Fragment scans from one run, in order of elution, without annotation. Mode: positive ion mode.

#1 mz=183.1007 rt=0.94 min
80.943 8
97.969 5
101.952 9
114.958 3
118.948 5
123.041 10
125.061 9
131.003 13
137.062 15
140.042 11
141.959 29
142.958 9
143.073 12
143.962 9
151.031 12
154.064 10
155.079 8
159.971 11
162.035 7
163.940 7
165.061 10
167.072 7
172.954 6
181.081 35
183.099 100

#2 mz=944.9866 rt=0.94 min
171.898 67
195.827 12
315.240 71
548.979 63
615.783 65
634.818 69
646.965 67
667.855 100
670.831 53
741.095 78
751.054 12
753.041 49
759.949 82
795.197 67
849.156 31
849.214 24
866.966 65
876.703 41
896.971 39
924.956 51
925.150 39
943.014 35
943.130 61
944.987 67

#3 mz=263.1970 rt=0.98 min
130.053 58
132.105 35
150.110 38
164.101 34
174.992 38
197.124 34
198.113 38
204.083 34
205.103 40
219.026 50
220.076 9
221.004 24
229.128 41
232.098 41
244.124 27
245.123 29
261.139 100
263.197 41

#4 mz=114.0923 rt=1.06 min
95.017 20
98.956 13
99.055 8
112.060 11
114.093 100

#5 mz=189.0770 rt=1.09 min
79.102 26
95.050 23
97.077 18
116.929 27
118.065 100
126.962 28
128.988 22
143.070 5
144.079 15
146.025 16
146.058 72
146.981 18
147.066 19
148.903 7
149.962 10
150.904 22
152.984 19
170.062 26
170.979 20
187.060 19

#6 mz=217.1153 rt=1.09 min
128.988 25
131.010 43
174.991 90
177.090 100
184.102 47
197.010 43
215.088 82

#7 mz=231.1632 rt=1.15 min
76.900 50
100.930 32
100.970 46
116.071 37
117.936 40
120.044 29
140.936 27
144.962 29
158.084 40
183.113 46
189.102 37
189.967 43
191.967 25
192.977 39
192.999 28
199.821 12
201.160 35
202.990 52
207.964 33
209.052 43
229.028 42
229.119 100
229.156 23

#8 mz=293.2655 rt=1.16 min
100.044 27
113.966 23
133.139 14
139.038 16
141.826 5
142.122 14
155.086 18
160.132 100
161.147 17
162.139 3
183.102 21
185.181 18
187.153 15
223.041 18
231.175 6
235.058 17
235.091 13
249.020 21
250.971 16
269.061 18

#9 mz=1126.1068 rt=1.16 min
91.055 19
188.081 59
189.071 18
205.098 100
383.118 25
411.145 28
720.864 27
811.941 38
830.326 6
893.964 20
898.963 23
921.979 58
922.026 17
922.050 42
944.000 32
944.958 20
985.285 33
1008.244 6
1009.995 28
1010.545 11
1011.083 24
1038.035 35
1041.982 25
1070.844 17
1072.545 32
1083.011 11
1105.156 23
1105.910 17

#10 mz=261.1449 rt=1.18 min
125.096 36
128.990 36
130.051 81
132.101 100
133.102 35
144.074 32
166.984 32
174.055 34
189.134 27
198.116 23
199.135 35
217.119 44
223.047 27
241.048 27
244.117 65
245.032 37
245.125 31

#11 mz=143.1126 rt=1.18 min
116.085 46
123.973 51
125.099 100
126.100 37
143.110 100

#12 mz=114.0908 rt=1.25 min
98.058 22
104.948 17
110.977 47
114.093 100

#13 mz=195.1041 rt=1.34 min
136.929 42
141.023 47
169.097 53
175.004 54
192.980 56
193.002 100
193.082 20
193.152 46

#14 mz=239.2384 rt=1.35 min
97.104 63
136.113 80
170.984 100
181.077 74
186.978 91
198.000 37
199.945 91
209.083 61
221.028 43
237.107 76

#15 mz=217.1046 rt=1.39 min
100.990 91
126.969 86
141.094 84
151.009 100
156.099 89
159.102 98
183.105 84
195.986 45
197.127 84
198.962 75
201.010 82
215.197 73

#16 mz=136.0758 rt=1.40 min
99.095 59
115.967 83
121.043 100

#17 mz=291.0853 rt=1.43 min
81.113 24
91.057 20
98.060 26
106.859 23
123.046 71
135.008 28
139.003 24
139.038 48
142.121 27
146.068 24
147.047 20
160.098 22
160.134 100
161.018 19
165.053 24
177.080 18
183.102 24
187.153 23
188.068 28
199.018 23
199.068 21
207.061 22
221.973 23
224.912 26
245.095 18
249.071 20
273.223 29
289.216 24

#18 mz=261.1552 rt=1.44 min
113.056 50
127.013 39
128.984 32
132.103 100
152.119 43
158.114 31
218.979 33
219.118 56
225.154 31
244.114 71
261.152 40

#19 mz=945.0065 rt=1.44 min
322.072 11
372.846 74
378.013 70
525.904 22
590.922 59
686.968 52
726.926 41
759.510 100
768.355 70
850.996 39
882.653 98
929.004 74
941.645 52
942.806 22

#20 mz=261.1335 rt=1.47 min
95.050 45
102.055 39
132.101 100
155.118 43
169.905 35
183.048 31
183.102 38
191.028 40
198.114 50
207.143 30
219.035 54
229.019 56
229.118 38
242.980 30
243.129 42
244.118 79
246.127 50
248.051 42

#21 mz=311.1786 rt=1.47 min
120.081 70
130.998 73
161.096 56
179.109 17
221.069 68
241.110 73
247.193 22
253.145 59
256.825 73
259.210 87
260.133 79
262.179 30
274.069 100
294.173 54
309.125 73
311.183 67

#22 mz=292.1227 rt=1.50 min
101.102 65
119.052 84
123.042 89
139.039 96
142.122 88
160.137 75
161.056 82
162.063 98
165.061 88
177.058 54
179.066 77
181.090 93
198.106 68
199.015 93
207.062 86
227.945 79
233.085 58
234.082 65
248.954 60
248.982 65
249.074 82
252.000 98
259.130 63
273.220 91
273.240 100
277.125 75
278.768 72
288.007 54

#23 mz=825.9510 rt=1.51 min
155.980 70
183.846 75
183.911 75
220.138 61
245.887 79
254.925 72
321.804 56
355.915 77
358.880 59
370.977 41
384.936 67
403.934 54
447.912 54
451.440 34
465.992 64
475.960 23
537.205 62
574.893 33
581.914 39
675.965 52
684.972 49
686.014 100
693.997 56
711.061 62
737.119 62

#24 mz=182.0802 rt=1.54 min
97.969 47
99.083 59
100.936 41
100.988 43
123.079 43
136.083 45
139.964 50
141.961 100
143.957 35
180.050 65

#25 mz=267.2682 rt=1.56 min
120.080 53
149.100 40
171.961 16
195.012 47
199.945 57
207.077 48
214.808 63
221.146 47
228.983 14
237.030 100
256.118 44
265.100 95
265.149 26
265.249 35

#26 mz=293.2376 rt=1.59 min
86.087 55
88.111 52
116.057 44
123.045 54
125.993 55
136.071 42
139.039 55
147.042 56
148.052 37
152.040 53
160.136 100
161.058 31
161.134 37
165.049 52
179.077 41
204.929 44
205.043 49
213.164 24
219.209 52
232.909 30
235.049 34
237.110 35
253.880 28
273.210 29
274.079 55
290.295 34
291.069 31
291.140 59

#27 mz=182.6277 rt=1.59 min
97.969 38
118.963 32
121.063 37
122.966 38
137.095 35
139.066 48
141.958 100
144.050 38
151.038 37
159.977 28
165.076 46
167.105 46
181.087 92
181.123 25

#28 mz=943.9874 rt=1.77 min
136.041 19
233.079 23
254.160 22
266.892 17
379.097 21
546.973 21
558.953 15
592.844 16
605.065 22
613.903 11
635.882 15
674.776 16
683.369 17
683.551 13
715.366 17
717.897 3
787.896 13
796.382 18
829.020 23
846.717 12
853.896 21
854.152 21
872.525 13
940.663 16
944.000 100

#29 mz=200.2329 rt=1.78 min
119.964 8
130.960 60
130.998 100
135.001 65
146.941 48
155.004 69
156.985 53
158.005 77
179.157 94
184.011 61
198.179 81
200.234 92

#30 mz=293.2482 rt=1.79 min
80.935 33
90.046 45
109.115 44
115.050 80
120.079 60
123.044 44
123.079 35
124.044 32
129.110 43
139.037 100
141.111 33
143.051 46
149.061 35
158.117 37
160.135 47
165.054 54
166.092 33
167.121 30
183.070 32
225.961 45
233.861 42
235.046 37
250.074 39
255.271 40
278.108 33
287.869 33
289.770 40
291.123 48

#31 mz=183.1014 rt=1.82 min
97.965 8
113.957 25
123.050 36
123.074 33
125.995 25
133.029 28
134.927 17
139.097 26
140.077 32
141.957 25
142.060 9
142.129 9
147.006 15
159.968 24
163.146 15
165.085 29
167.115 26
181.077 23
183.101 100

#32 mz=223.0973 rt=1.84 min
111.124 94
143.960 91
147.010 87
151.156 100
180.093 31
181.088 50
182.981 48
185.054 19
186.117 96
187.109 43
190.998 70
208.152 68
221.043 81
221.072 80

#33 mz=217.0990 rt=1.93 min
118.981 43
125.059 24
131.069 28
137.097 14
144.084 47
145.081 26
157.123 28
170.139 20
171.135 39
174.996 26
183.102 100
184.108 18
186.998 13
193.002 56
198.970 30
200.123 31
201.106 28
215.048 36

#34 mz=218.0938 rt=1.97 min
78.918 42
95.052 35
98.929 13
110.059 32
118.058 13
127.074 33
144.079 69
144.864 6
145.088 60
146.056 29
155.865 13
155.937 30
156.024 21
156.990 52
171.094 45
180.034 34
183.105 100
185.103 29
187.063 13
192.792 24
201.108 30

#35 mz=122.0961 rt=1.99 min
102.039 58
104.069 38
105.070 38
107.073 57
110.971 47
122.094 100

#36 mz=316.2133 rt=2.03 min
103.097 69
149.052 39
164.047 49
170.976 64
180.999 50
181.056 65
194.057 43
196.072 79
197.093 83
198.075 58
206.058 42
209.084 69
215.033 50
216.111 74
219.097 46
223.060 58
223.095 50
224.971 42
227.033 62
227.093 56
228.092 60
243.996 62
256.972 75
257.134 100
269.006 56
286.291 42
298.201 43
302.177 58

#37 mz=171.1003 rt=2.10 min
123.011 31
125.063 40
125.090 35
130.009 32
141.059 32
141.092 38
151.036 35
153.093 26
169.052 70
171.101 100

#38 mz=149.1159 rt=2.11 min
101.064 34
110.979 43
115.080 46
119.020 50
120.110 44
128.021 100
129.115 51
132.003 35
133.066 34
146.991 34

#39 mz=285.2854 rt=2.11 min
133.089 60
155.037 31
168.048 24
169.921 25
183.099 31
184.021 24
195.171 38
211.140 25
223.091 28
224.104 30
225.106 23
228.093 23
233.228 28
241.182 21
243.123 23
243.235 21
243.890 29
245.067 17
247.237 30
248.236 16
250.052 36
258.083 25
265.120 21
271.175 23
279.307 11
283.108 25
283.154 100

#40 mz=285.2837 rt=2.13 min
107.085 14
116.075 36
154.067 28
194.976 23
211.135 31
219.065 53
223.059 38
223.089 33
228.054 37
229.131 31
230.135 39
249.215 34
251.085 26
252.095 12
253.094 28
259.069 18
265.895 39
266.236 31
268.077 13
283.150 100

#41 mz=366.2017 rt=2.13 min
147.126 64
167.066 67
179.010 55
185.019 53
203.135 90
218.111 97
218.208 21
243.120 62
253.126 76
283.158 26
289.157 55
293.100 22
299.082 72
301.061 71
306.747 28
306.859 16
307.201 69
308.160 76
321.212 100
329.244 64
330.165 26
334.129 79
341.173 48
347.313 34
351.334 62
359.317 29
363.999 38

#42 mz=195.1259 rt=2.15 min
135.084 52
140.912 39
144.048 45
151.109 22
180.090 50
195.126 100

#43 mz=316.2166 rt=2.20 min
110.025 32
133.086 43
159.117 35
163.088 42
171.099 46
182.068 45
185.081 44
194.973 45
197.081 33
198.078 41
207.061 34
208.072 34
209.081 75
221.060 52
227.099 51
230.053 33
231.063 42
250.209 45
251.090 35
254.144 45
264.090 36
281.097 100
289.008 54
298.212 41
299.112 43
300.088 38
308.839 37
314.160 37

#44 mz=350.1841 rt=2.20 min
120.084 65
145.053 65
153.061 55
185.081 87
185.965 57
186.084 100
186.144 54
187.090 62
188.091 57
219.070 58
231.026 64
240.965 61
244.052 55
252.044 81
259.063 70
263.092 57
268.067 78
281.049 75
282.101 48
288.995 67
289.157 54
291.201 77
304.073 71
327.091 49
331.284 54
333.297 49
337.185 49
342.133 49

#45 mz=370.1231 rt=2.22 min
110.065 40
122.081 89
137.060 70
167.069 60
170.079 51
186.074 66
203.053 92
213.114 83
232.985 92
234.028 85
244.108 55
257.125 91
278.971 32
280.155 72
281.149 96
288.096 89
295.069 87
305.007 83
310.120 45
321.108 53
323.109 96
324.097 79
333.133 74
338.725 100
345.044 77
368.016 58
368.138 64
368.176 51

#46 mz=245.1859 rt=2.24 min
97.979 25
137.055 20
143.104 34
148.135 17
151.114 30
157.048 38
180.042 40
187.101 27
199.138 8
202.053 28
206.044 34
207.131 30
210.077 26
211.132 25
225.168 25
231.166 26
245.189 100

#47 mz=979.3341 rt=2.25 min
105.044 30
185.078 29
194.057 26
273.065 25
284.056 20
344.046 20
347.148 34
348.055 36
382.161 31
413.995 22
416.717 33
421.010 34
463.139 23
501.147 100
502.167 29
503.153 21
513.612 25
527.009 28
564.036 23
592.970 25
635.144 27
636.077 28
641.137 23
733.190 24
814.234 29
831.216 31
876.037 22
921.987 21

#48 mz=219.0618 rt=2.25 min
94.027 74
139.115 57
151.851 13
159.009 84
161.210 9
183.099 54
184.107 64
201.120 47
203.124 54
217.105 100

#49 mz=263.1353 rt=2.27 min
93.865 53
111.078 83
120.084 88
126.098 59
132.978 31
148.057 60
190.989 31
209.029 90
224.047 90
227.129 100
243.042 55
244.979 59
245.116 62
245.141 62
247.055 74
261.075 62
261.131 79

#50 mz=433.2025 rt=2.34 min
127.076 23
161.066 16
167.069 29
177.013 19
209.092 18
229.089 19
234.004 20
239.143 16
244.114 20
251.079 17
257.144 17
259.068 21
264.061 19
267.113 20
312.240 16
316.131 19
321.304 16
335.175 19
356.219 15
373.124 16
376.119 15
381.060 20
389.051 17
403.782 19
427.182 17
427.721 22
431.258 32
433.202 100

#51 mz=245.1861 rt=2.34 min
95.046 33
133.176 16
138.092 15
144.182 19
154.101 31
164.009 21
170.139 27
179.101 34
188.987 34
193.130 36
197.126 38
198.990 19
199.183 30
202.951 22
209.150 19
211.131 23
224.065 30
225.055 30
226.086 9
229.139 25
230.147 34
237.159 7
243.128 25
243.232 19
245.188 100

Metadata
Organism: Homo sapiens
Acquired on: maXis
Study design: Skin swabs from many body sites of two healthy volunteers were analysed by LC-MS/MS to map the molecular composition of the skin surface in 3D. Beauty products used by the subjects and blanks are also included.
Sample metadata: extract: ethanol-water (1:1); material: skin swab; method: electrospray ionization (positive), C18 reverse phase, maXis Impact; clinical group: healthy
Data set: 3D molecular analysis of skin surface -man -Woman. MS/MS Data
